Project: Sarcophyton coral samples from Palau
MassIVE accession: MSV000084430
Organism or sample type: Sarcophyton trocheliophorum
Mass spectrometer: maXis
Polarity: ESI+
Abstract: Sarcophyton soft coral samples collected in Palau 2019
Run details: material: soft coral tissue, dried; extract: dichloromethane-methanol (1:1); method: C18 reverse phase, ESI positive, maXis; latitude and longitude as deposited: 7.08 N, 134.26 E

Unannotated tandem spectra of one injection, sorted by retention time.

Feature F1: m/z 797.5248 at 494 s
- low (<15%): 333.232,185.054
- high (>50%): 184.051

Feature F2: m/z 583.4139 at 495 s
- mid (15-50%): 169.076,133.073,195.095,121.071,143.058,107.053,131.057,185.109,235.129,199.128,147.089,165.066,261.148,223.129,208.104,158.082,247.130,249.147,109.070,184.099,221.113,275.164,191.121,283.189,207.094,93.035,182.084
- high (>50%): 157.076,145.075,173.109,183.095,171.093,119.056,209.112,159.091,197.111

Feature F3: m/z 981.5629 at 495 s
- low (<15%): 679.334,705.347,680.341,357.189,979.669,731.364,979.559,341.199,121.071,820.511,819.498,184.051,706.353,375.199,977.614,978.629,646.427,343.214,659.426,333.230,978.576,544.357,659.396,287.142,613.451,660.446,301.161,253.182,647.394,681.333,259.186,358.202,373.195,383.176
- high (>50%): 981.561

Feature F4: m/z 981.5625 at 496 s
- low (<15%): 679.333,731.365,653.321,705.351,184.052,680.344,732.366,347.085,819.513,979.662,706.345,654.319,373.189,978.648,341.192,339.183,820.520,979.533,977.665,121.073,733.371,203.157,231.119,375.166,359.206
- high (>50%): 981.561

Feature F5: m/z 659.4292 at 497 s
- low (<15%): 357.193,656.424,325.203,327.214,371.175,371.210,359.208,373.189,342.201,326.209,375.206,356.182,340.188,310.176,327.178,358.196,343.177,656.571,257.136,285.167,323.187,175.087,299.145,573.353,344.220,311.183,532.466,643.438,301.163,359.168
- mid (15-50%): 657.414,341.197,339.181,355.175,343.212
- high (>50%): 659.429

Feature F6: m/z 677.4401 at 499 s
- low (<15%): 176.092,373.192,175.085,301.163,674.418,359.206,342.200,547.296,299.150,361.224,355.177,345.191,327.218,344.182,300.154,629.419,340.185,315.142,387.170,327.181,356.181,251.109,191.049
- mid (15-50%): 343.179,339.182,191.083,341.198,371.173,357.192,344.219,677.441,317.160,360.216,285.132
- high (>50%): 343.214,675.428

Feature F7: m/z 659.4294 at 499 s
- low (<15%): 327.216,343.212,327.182,373.188,656.573,573.355,342.200,340.188,329.196,175.085,326.206,359.209,356.183,301.163,325.169,353.161,375.200,372.212,534.520,344.222,574.357,376.209,310.176,656.516,217.100,354.171
- mid (15-50%): 341.198,355.179,656.422,339.182,371.174,357.192,371.211,325.200
- high (>50%): 659.429,657.419

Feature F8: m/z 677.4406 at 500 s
- low (<15%): 373.185,300.155,176.093,361.223,299.147,375.208,674.443,318.167,617.388,342.201,340.187,659.432,507.269,159.091,285.130,161.071,231.117,327.181
- mid (15-50%): 341.197,677.441,339.183,357.194,191.081,317.159,344.218,547.303,360.218,371.171,175.087,301.165,355.176,359.209,345.193,327.220
- high (>50%): 343.213,675.428

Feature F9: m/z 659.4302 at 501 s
- low (<15%): 339.182,355.177,357.194,656.422,325.201,371.172,371.208,343.213,373.189,342.202,656.568,359.210,327.182,327.219,310.176,356.183,358.198,340.189,301.167,343.180,375.205,217.100,344.220,299.145,311.183,243.120,329.196,135.089,311.150,309.169,516.517,264.259,326.206
- mid (15-50%): 657.421,341.197
- high (>50%): 659.430

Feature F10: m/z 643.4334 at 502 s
- low (<15%): 280.249,357.193,518.490,342.203,500.479,359.207,503.501,521.507,355.179,262.239,326.205,388.197,265.257,343.211,355.211,501.481,519.493,585.413,640.514,504.507,327.215,640.427,339.181,281.252,356.181,173.108,107.054,331.142
- mid (15-50%): 520.506,641.419,502.495,341.197,264.253,325.202,522.521
- high (>50%): 643.433

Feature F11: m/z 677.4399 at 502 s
- low (<15%): 674.412,299.150,342.197,176.095,285.132,371.179,327.181,617.384,175.086,301.162,508.269,300.152,359.209,375.240,191.044,356.183,318.164,315.144,325.199,659.419,159.093
- mid (15-50%): 677.442,317.161,675.429,344.216,341.197,191.083,357.196,360.218,339.182,507.270,345.190,327.216,373.187,674.446
- high (>50%): 343.213

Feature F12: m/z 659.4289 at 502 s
- low (<15%): 359.209,309.169,327.216,343.182,371.210,327.183,340.185,373.189,375.204,311.185,356.184,656.576,326.204,534.521,299.149,342.201,257.136,283.152,372.180,175.084,344.220,310.178,161.110,135.088,436.294,643.431
- mid (15-50%): 341.196,357.193,339.182,355.177,656.425,325.203,371.174,343.213
- high (>50%): 659.428,657.418

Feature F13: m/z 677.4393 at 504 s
- low (<15%): 299.149,373.189,371.169,355.178,301.161,375.206,345.196,361.228,342.202,191.046,300.157,325.200,318.165,175.086,327.217,285.131,358.198,340.188,327.179,328.225,389.183,315.180,251.111
- mid (15-50%): 317.161,677.439,675.440,359.209,341.199,357.193,339.182,176.094,344.214,191.084,360.218,674.449
- high (>50%): 343.214

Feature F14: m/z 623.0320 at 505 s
- low (<15%): 413.971,331.942,541.004,415.966,351.949,289.930,457.976,339.183,478.986,353.945,269.924,395.957,311.934,559.014,274.918
- mid (15-50%): 477.986,558.015,475.989,393.963,455.981
- high (>50%): 623.031,540.004

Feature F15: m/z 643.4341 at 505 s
- low (<15%): 520.504,264.253,341.198,355.178,357.194,522.522,280.251,325.201,500.479,518.491,521.510,262.236,503.500,328.252,359.209,388.195,501.484,343.214,327.219,339.180,519.488,265.256,358.199,504.506,309.209,342.201,340.186,263.238,356.183,256.247,356.217,355.215,297.169
- mid (15-50%): 641.419,502.495
- high (>50%): 643.434

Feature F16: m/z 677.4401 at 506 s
- low (<15%): 300.155,191.043,361.226,299.148,375.240,325.127,326.206,176.092,301.168,121.071,191.080,389.183,227.160
- mid (15-50%): 359.206,357.192,360.216,355.177,674.450,373.189,318.166,371.174,387.169,175.087,327.217,344.220,375.202,342.205,340.188,343.178,345.194
- high (>50%): 317.161,343.214,675.434,677.440,339.180,341.196

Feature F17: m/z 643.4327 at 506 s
- low (<15%): 520.505,502.494,355.179,264.253,341.197,357.193,522.519,280.249,325.202,500.477,518.493,262.237,521.507,503.497,339.181,359.210,388.194,327.218,356.182,501.483,357.158,640.417,358.198,309.204,343.213,519.494,356.213,342.199,498.464,121.071,265.255,326.205,310.214,135.088
- mid (15-50%): 641.419
- high (>50%): 643.434

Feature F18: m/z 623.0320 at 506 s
- low (<15%): 455.981,413.968,541.006,415.967,331.944,351.949,339.184,309.206,289.931,478.986,353.947,373.958,337.165
- mid (15-50%): 477.984,558.015,393.963,475.989
- high (>50%): 623.032,540.003

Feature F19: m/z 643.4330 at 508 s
- low (<15%): 520.503,264.253,502.494,325.201,341.198,357.193,356.181,522.521,516.474,498.463,327.218,518.487,500.476,339.182,280.248,359.209,503.498,260.221,521.510,262.237,95.052,309.205,517.478,356.216,499.470,324.192
- mid (15-50%): 641.418,355.178
- high (>50%): 643.433

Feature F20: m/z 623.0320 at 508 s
- low (<15%): 413.970,339.181,415.963,331.943,541.009,337.164,351.951,457.975,289.928,329.945,290.912,395.957,621.416,620.417,371.957
- mid (15-50%): 477.984,558.015,475.988,393.963,309.206,455.982
- high (>50%): 623.032,540.003

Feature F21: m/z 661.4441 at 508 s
- low (<15%): 325.202,311.184,327.181,643.432,356.184,358.197,297.170,333.229,326.209,659.539,372.176,494.294,329.201,135.090,175.088,301.166,299.151,372.214,345.228,344.216
- mid (15-50%): 343.212,355.177,658.428,357.193,359.211,371.173,493.287,658.537,327.219,373.187,342.201,339.179,375.207
- high (>50%): 659.431,661.444,341.199

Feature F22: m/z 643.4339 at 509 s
- low (<15%): 516.474,641.420,355.214,498.464,502.493,520.507,264.254,522.519,260.222,357.194,341.197,518.486,500.477,280.248,355.178,325.203,517.476,499.469,503.498,334.300,327.216,262.236,521.511,95.052,359.207,519.491,356.221,326.205,265.255,107.054,123.087,309.209,339.179,356.181,126.001
- high (>50%): 643.434

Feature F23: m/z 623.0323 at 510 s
- low (<15%): 309.205,415.965,413.970,541.005,331.943,351.950,337.164,478.984,339.181,289.930,620.410,269.923
- mid (15-50%): 477.985,558.014,393.962,475.987,455.981
- high (>50%): 623.031,540.003

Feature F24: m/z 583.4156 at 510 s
- mid (15-50%): 223.128,161.108,215.159,131.057,187.126,565.417,195.095,149.106,221.114,197.111,93.036,175.126,121.071,257.172,225.145,161.071
- high (>50%): 173.108,157.076,145.075,119.055,159.091,133.072,171.093,107.054,135.088,147.091,333.233,105.037,183.093,209.112,211.129,307.213,259.191,185.111,199.128,213.144

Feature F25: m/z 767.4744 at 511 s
- low (<15%): 517.275,492.262,333.230,185.054,518.278
- mid (15-50%): 491.257
- high (>50%): 767.474,184.051

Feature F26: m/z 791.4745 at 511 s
- low (<15%): 515.259,517.273,184.050,516.261,518.278,789.555,243.065,731.499,519.284,161.107,788.551,629.423,133.073,333.234,495.295,104.076
- high (>50%): 791.474

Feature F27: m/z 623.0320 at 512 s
- low (<15%): 455.984,415.966,337.165,413.969,331.944,310.210,541.006,289.931,351.950,353.944,457.978,269.921
- mid (15-50%): 309.206,477.984,558.016,393.962,475.990
- high (>50%): 623.031,540.003

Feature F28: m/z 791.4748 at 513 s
- low (<15%): 516.261,518.279,243.067,789.550,731.499,104.075,788.579,333.231,772.571,161.109,519.279,607.509,119.056,146.955,121.072,185.018,629.416,91.004,733.518,732.501,124.970,133.073
- mid (15-50%): 184.051,515.258,517.272
- high (>50%): 791.474

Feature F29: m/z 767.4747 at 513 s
- low (<15%): 185.054,517.276,491.256
- mid (15-50%): 767.475
- high (>50%): 184.051

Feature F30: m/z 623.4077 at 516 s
- low (<15%): 477.986,558.015,475.988,393.963,623.409,455.982,338.171,331.943,413.971,415.966
- mid (15-50%): 540.003,310.210,337.167
- high (>50%): 309.206

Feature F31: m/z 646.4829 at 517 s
- low (<15%): 357.194,325.202,262.237,359.209,519.494,265.256,327.219,504.503,329.257,135.088,95.051,328.252,149.108,501.490,584.393,344.217,313.204,269.209,121.070,109.069
- mid (15-50%): 264.252,343.215,521.507,503.499,518.490,500.478,644.554,280.252,523.525,341.199
- high (>50%): 643.435,522.523,502.495,644.433,643.549,520.507

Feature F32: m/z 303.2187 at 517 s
- mid (15-50%): 171.093,285.206,109.070,109.034,95.015,105.037,135.053,121.071,81.034,93.036,189.141,129.040,161.070,91.021,173.110,185.108,151.085,227.163,161.109,123.087,183.094,199.127,143.058,197.111
- high (>50%): 133.073,159.092,157.075,175.089,163.086,107.054,119.056,145.074,147.089,149.068,135.090,131.056

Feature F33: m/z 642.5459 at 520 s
- low (<15%): 520.505,264.253,502.493,500.479,518.488,355.179,357.193,341.196,640.515,355.211,280.249,325.202,262.236,639.406,521.509,498.465,522.521,327.146,519.491,339.182,640.409,309.205,501.478,516.469,503.494,359.210,121.071,343.213,327.216,123.087,586.409,326.203,328.247,135.089,311.190
- high (>50%): 642.546

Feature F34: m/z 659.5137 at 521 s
- low (<15%): 263.241,486.461,536.492,341.196,498.466,371.173,245.210,350.295,518.483,355.176,292.249,126.002,274.238,339.181,369.194,656.576,278.232,641.508,297.248,138.004,325.203
- mid (15-50%): 535.488,517.477,657.432,296.245
- high (>50%): 534.485,516.475,262.237

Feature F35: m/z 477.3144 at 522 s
- low (<15%): 417.291,305.157,172.044,135.017,154.032,366.189,306.167,165.065,253.048,418.298,81.034,107.015
- mid (15-50%): 171.041,365.184,125.030
- high (>50%): 477.313,153.029

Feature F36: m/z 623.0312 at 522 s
- low (<15%): 541.004,413.971,297.193,415.967,84.993,331.942,351.949,289.928,251.221,309.205,457.977,353.946,329.948,373.955,478.979
- mid (15-50%): 477.984,558.015,475.990,393.962,455.981
- high (>50%): 623.032,540.004

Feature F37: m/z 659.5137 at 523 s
- low (<15%): 369.194,263.241,341.199,429.216,486.463,536.495,371.173,357.194,350.295,245.208,597.412,498.463,355.175,518.480,292.248,359.210,339.179,325.202,656.577,274.237,126.002,641.502,370.197,272.244,343.212,656.468,278.230,133.074,297.246
- mid (15-50%): 535.488,517.479,296.244
- high (>50%): 534.485,657.433,516.474,262.237

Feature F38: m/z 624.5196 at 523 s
- low (<15%): 624.519,540.003,477.985,558.015
- high (>50%): 622.029

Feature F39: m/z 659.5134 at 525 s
- low (<15%): 498.464,369.197,486.462,350.295,355.178,518.485,357.195,292.250,339.181,656.572,536.490,245.211,278.234,371.173,274.239,359.207,597.411,342.204,343.216,95.052,94.032,429.219,356.183,656.447,487.467,119.054,297.248
- mid (15-50%): 657.434,535.489,517.477,263.242,296.246,341.197
- high (>50%): 516.475,534.486,262.237

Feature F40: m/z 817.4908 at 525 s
- low (<15%): 543.292,184.050,544.294,516.260,243.065,517.268,759.539,814.620,133.071,635.531,545.299,146.957,658.408,815.622,277.164,493.275,761.549,760.536,91.004,331.218
- mid (15-50%): 515.259
- high (>50%): 817.491
